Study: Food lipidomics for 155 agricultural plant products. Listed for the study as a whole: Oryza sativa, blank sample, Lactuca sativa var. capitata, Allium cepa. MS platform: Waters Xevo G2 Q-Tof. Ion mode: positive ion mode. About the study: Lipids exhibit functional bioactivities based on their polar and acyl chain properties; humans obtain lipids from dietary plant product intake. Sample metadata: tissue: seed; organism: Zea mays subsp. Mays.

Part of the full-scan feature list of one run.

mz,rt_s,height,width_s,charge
139.0753,125,7.0e2,18,-
293.1704,125,6.8e2,3,-
257.2105,125,6.6e2,3,-
281.2101,125,6.2e2,5,-
263.2348,125,6.1e2,3,-
674.4241,125,6.0e2,5,-
253.1700,125,5.5e2,3,-
170.1289,125,1.9e3,24,-
849.5232,125,1.5e3,1,1
155.1063,125,1.1e3,9,-
295.2271,125,1.1e3,4,-
146.9817,125,9.3e2,9,-
223.1331,125,8.8e2,9,-
292.2809,125,6.2e2,4,-
129.1008,125,6.2e2,6,-
241.1468,125,6.0e2,2,-
201.1135,126,9.8e2,33,-
229.1059,126,9.2e2,1,-
614.4793,126,9.0e2,1,-
269.1358,126,8.0e2,3,-
199.0945,126,7.9e2,5,-
377.3257,126,7.4e2,2,-
163.1331,126,5.6e2,4,-
391.2815,126,8.5e2,19,-
325.2931,126,7.4e2,3,-
181.1238,126,5.7e2,10,-
255.1605,126,1.3e3,9,-
185.1173,126,8.9e2,2,-
845.5676,126,7.1e2,3,-
139.0476,126,6.2e2,3,-
155.0687,126,5.9e2,4,-
276.1451,126,5.6e2,7,-
255.2347,126,5.6e2,2,-
253.1802,126,6.4e2,4,-
107.0707,126,6.2e2,21,-
169.1247,126,6.0e2,2,-
209.1517,126,6.0e2,3,-
269.1838,127,7.3e2,4,-
254.2506,127,6.2e2,5,-
438.3804,127,6.1e2,6,-
395.2942,127,6.0e2,2,-
235.1294,127,5.9e2,2,-
155.1081,127,1.5e3,1,-
121.1223,127,7.9e2,9,-
197.1567,127,7.2e2,6,-
280.1597,127,5.9e2,5,-
267.1575,127,1.1e3,2,-
237.1789,127,8.6e2,2,-
246.1675,127,8.3e2,4,-
254.2470,127,7.5e2,2,-
111.0853,127,5.8e2,4,-
312.3672,127,1.5e3,4,-
262.1682,127,9.5e2,4,-
123.0843,127,8.4e2,3,-
193.1245,127,8.2e2,2,-
213.1496,127,7.6e2,10,-
239.1633,127,6.5e2,8,-
523.3684,127,5.9e2,2,-
698.5055,127,5.6e2,5,-
190.9579,128,1.7e3,24,-
229.1434,128,1.4e3,6,-
260.1487,128,1.1e3,6,-
171.1050,128,1.1e3,3,-
141.0916,128,1.1e3,18,-
482.4013,128,6.9e2,4,-
195.1384,128,6.7e2,15,-
830.5535,128,6.3e2,2,-
428.3866,128,6.0e2,2,-
253.1461,128,9.6e2,4,-
271.1500,128,8.1e2,10,-
237.1531,128,6.6e2,4,-
213.1424,128,6.4e2,3,-
392.3081,129,1.3e3,3,-
209.1187,129,9.5e2,10,-
510.3615,129,7.8e2,4,-
139.1126,129,5.7e2,18,-
251.1827,129,1.1e3,7,-
246.1725,129,7.3e2,4,-
691.2558,129,7.2e2,4,-
283.1539,129,6.7e2,4,-
225.1882,129,6.3e2,12,-
237.1833,129,6.3e2,4,-
293.1753,129,5.6e2,6,-
541.3343,130,2.1e3,4,-
184.0739,130,8.2e2,4,-
129.1001,130,6.1e2,4,-
129.1035,130,9.4e2,9,-
542.3352,131,1.3e3,4,-
291.1955,131,1.1e3,5,-
267.1547,131,1.0e3,4,-
151.0957,131,8.1e2,5,-
223.1323,131,6.8e2,3,-
193.1470,131,6.3e2,7,-
311.1625,132,1.8e3,3,-
253.1804,132,6.8e2,4,-
225.1174,132,6.6e2,5,-
195.1046,132,6.4e2,8,-
185.1158,132,1.2e3,5,-
239.1311,132,7.7e2,4,-
171.1479,133,1.1e3,18,-
